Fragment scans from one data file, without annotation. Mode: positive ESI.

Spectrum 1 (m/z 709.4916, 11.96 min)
strong (>30%): 101.0994 117.0723 117.0928 117.0945 133.0888 231.1991 243.1795 262.1995 415.3159 415.8120 449.5140 449.5374 704.2296 704.4477 706.2272 707.4750 707.6725 707.7146

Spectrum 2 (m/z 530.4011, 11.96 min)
strong (>30%): 95.0869 97.1022 101.0248 109.0649 109.1045 119.0883 123.1175 130.1609 131.0892 299.2606 327.2562 393.3043 429.2826 481.3584 483.3263 493.4327 494.4372 530.4073

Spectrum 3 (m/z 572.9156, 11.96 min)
strong (>30%): 101.0979 103.0761 117.0928 159.1409 177.1147 178.1299 207.1510 265.1942 380.7883 402.7972 561.9283 564.4072 564.9029 565.3950 565.4062 572.9161 572.9199 572.9237

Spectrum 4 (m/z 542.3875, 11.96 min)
strong (>30%): 101.0963 117.0928 173.1539 173.1560 173.1581 185.1364 214.1600 231.1991 233.1808 243.1795 347.2845
medium (5-30%): 115.1125 199.1287 231.1943 232.1371 243.1893 425.3039 487.3298

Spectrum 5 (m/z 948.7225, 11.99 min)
strong (>30%): 133.0870 133.0888
medium (5-30%): 97.1022 99.1167 99.1183 117.0928 117.0945 118.0936 127.1496 131.0711 131.0729 139.1506 155.1808 177.1105 177.1126 177.1147 948.7085 948.7231

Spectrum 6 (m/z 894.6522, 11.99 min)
strong (>30%): 199.1354 199.1376 894.6412 894.6554
medium (5-30%): 102.0918 109.0996 109.1045 111.0810 114.0637 133.0888 133.0907 149.0977 157.0882 176.1109 199.1287 199.1421 591.3656 720.4717

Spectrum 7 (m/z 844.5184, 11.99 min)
strong (>30%): 99.1183 472.2043 844.5143 844.5190 844.5236 844.5281
medium (5-30%): 102.1285 111.0443 111.1209 113.1340 169.1967 283.1203 403.1684 638.3312 639.3657 649.3619 695.3631 742.4862

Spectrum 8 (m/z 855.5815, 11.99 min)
strong (>30%): 855.5812 855.5858
medium (5-30%): 116.1099 652.3331 665.3860 670.3889 709.3846 712.5068 725.4175 725.4388 767.4477 781.4763 781.5073 782.5104 853.5301 853.5532 855.5765 855.5904

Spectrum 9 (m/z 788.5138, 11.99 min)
strong (>30%): 99.0475 113.1357 130.1627 133.0688 331.1211 399.0888 509.2769 566.3009 635.3960 640.3690 641.3731 643.3717 696.4344 771.5069 772.4860 786.5161 786.5338 786.5427

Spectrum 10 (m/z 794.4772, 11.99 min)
strong (>30%): 103.0761 138.0696 152.0821 352.2228 575.1954 792.4882 792.4927 792.4971 792.5816 794.4735 794.4869
medium (5-30%): 123.0456 137.0595 139.0723 152.0860 166.1010 294.1704 421.2562

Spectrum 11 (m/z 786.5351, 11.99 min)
strong (>30%): 99.1167 99.1199 102.0934 113.0617 127.0391 127.0783 130.1627 156.1864 164.0868 165.0862 309.2773 639.4096 640.3650 641.3731 786.5294 786.5338 786.5383 786.5427

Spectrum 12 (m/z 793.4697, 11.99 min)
strong (>30%): 123.0614 690.3799 690.3840 791.5809 793.4672 793.4716 793.4761 793.4805
medium (5-30%): 123.0421 123.0456 151.0743 153.0933 189.1291 279.1406 465.2489 491.2657 791.4609 793.4583

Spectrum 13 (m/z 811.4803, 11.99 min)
strong (>30%): 101.0613 103.0761 130.0960 379.2141 482.2499 499.3017 509.2769 553.3307 615.3295 637.3613 637.3813 638.3631 639.3536 722.4285 809.4876 811.4806
medium (5-30%): 366.2030 735.4455

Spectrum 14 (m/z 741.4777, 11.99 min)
strong (>30%): 565.3424 667.4012 667.4094
medium (5-30%): 113.0651 149.0610 167.0698 459.2421 491.2693 533.3193 537.2679 538.2793 566.3498 607.3821 639.4096 640.4170 648.4160 668.4100 669.4195

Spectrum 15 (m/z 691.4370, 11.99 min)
strong (>30%): 691.4432
medium (5-30%): 109.0666 117.0723 125.0963 125.0998 133.0870 157.0823 171.1055 259.1735 541.3708 649.4988 679.4412 679.4535 684.5626 689.4833 689.5040 689.5289 691.4308

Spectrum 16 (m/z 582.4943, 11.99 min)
strong (>30%): 582.4914 582.4952 582.4990
medium (5-30%): 95.0884 103.0745 103.0761 103.0777 103.0890 135.1018 173.1352 179.1437 205.1227 259.1048 271.1877 314.1990 361.2394 407.2464 482.3540

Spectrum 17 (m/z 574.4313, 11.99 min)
strong (>30%): 95.0869 97.1038 111.0826 213.0791 213.1137 301.1718 383.3118 383.3180 383.3211 384.3242 469.3516 472.3141 539.3871 539.3908 539.3981 540.3785 540.3969 574.4339

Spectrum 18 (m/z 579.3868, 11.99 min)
strong (>30%): 579.3871 579.3910 579.3948
medium (5-30%): 99.0805 141.1673 195.0622 218.0884 237.1527 499.3405 546.3570 577.4033 579.3834
weak (<5%): 442.3195 448.3923 542.4155 561.4041 577.3843

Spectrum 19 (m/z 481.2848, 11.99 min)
strong (>30%): 102.0918 171.1055 481.2856
medium (5-30%): 119.0624 445.4491 463.4101 481.2822 481.2891
weak (<5%): 465.3921

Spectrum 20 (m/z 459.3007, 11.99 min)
strong (>30%): 347.1785 347.1814 403.2382 403.2445 418.2194
medium (5-30%): 95.0483 133.1071 227.2038 235.0499 291.1103 347.1755 347.1873 403.2350 403.2414 403.2477 404.2479 459.3030 459.3064

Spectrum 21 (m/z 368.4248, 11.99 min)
strong (>30%): 368.4230 368.4261
medium (5-30%): 109.0930 368.4291

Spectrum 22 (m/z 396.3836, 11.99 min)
strong (>30%): 396.3847
medium (5-30%): 95.0853 95.0884 97.0680 131.0892 142.0889 157.1060 158.1536 158.1556 158.1576 158.1596 159.1568 163.1004 228.2005 312.3028 339.3409 357.1483 396.3879

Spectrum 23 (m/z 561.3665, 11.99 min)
strong (>30%): 561.3704
medium (5-30%): 111.1159 147.1015 147.1034 173.1539 185.1364 215.1324 243.1795 301.2211 316.2921 400.2861 428.2649 518.6884 553.3865 558.3566 558.9019 561.3666 561.3741

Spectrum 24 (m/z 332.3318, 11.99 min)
strong (>30%): 332.3300 332.3329 332.3357
medium (5-30%): 240.2680 240.2705

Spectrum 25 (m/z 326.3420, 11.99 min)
strong (>30%): 326.3421 326.3449
medium (5-30%): 97.1022 102.0950 284.3021 285.3022

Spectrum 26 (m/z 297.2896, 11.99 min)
strong (>30%): 97.1007 100.0788 111.0460 254.2843 297.2901 297.2928
medium (5-30%): 186.2281 190.2216

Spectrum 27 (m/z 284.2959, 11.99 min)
strong (>30%): 284.2968 284.2995
medium (5-30%): 97.0664 97.1038 116.1065

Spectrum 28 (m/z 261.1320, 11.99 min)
strong (>30%): 261.1336 261.1361
medium (5-30%): 261.1310
weak (<5%): 261.2127

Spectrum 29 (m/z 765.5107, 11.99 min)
strong (>30%): 117.0928 129.0921 133.0852 189.1530 232.1853 331.2045 412.2878 452.7866 531.6674 711.4442 716.4266 763.5389 763.5433 763.5477 763.8534 763.8578 765.5140 765.5183

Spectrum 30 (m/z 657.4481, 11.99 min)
strong (>30%): 101.0979 113.0617 113.0634
medium (5-30%): 99.0821 101.0629 115.1125 115.1142 129.0939 133.0852 133.0888 173.1539 271.1747 287.1871 309.2050 346.8341 395.2561 402.2963 655.0968

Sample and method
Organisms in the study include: Penicillium atramentosum, Vibrio cholerae O1 biovar El Tor
Acquired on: timsTOF fleX
Preparation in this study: LC-TIMS-MS/MS and MALDI-TIMS-qTOF imaging on a timsTOF fleX; samples at 1 mg/mL in methanol.
Study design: Raw timsTOF fleX data were converted to open formats (mzML, imzML) with the TIMSCONVERT workflow to preserve ion mobility data. Samples include extracts from Penicillium atramentosum and Vibrio cholerae, alongside a methanol solvent control.
Run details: method: timsTOF fleX
Dataset: TIMSCONVERT Raw Data LC-TIMS-MS/MS MALDI-TIMS-qTOF-DD MAALDI-TIMS-qTOF-IMS
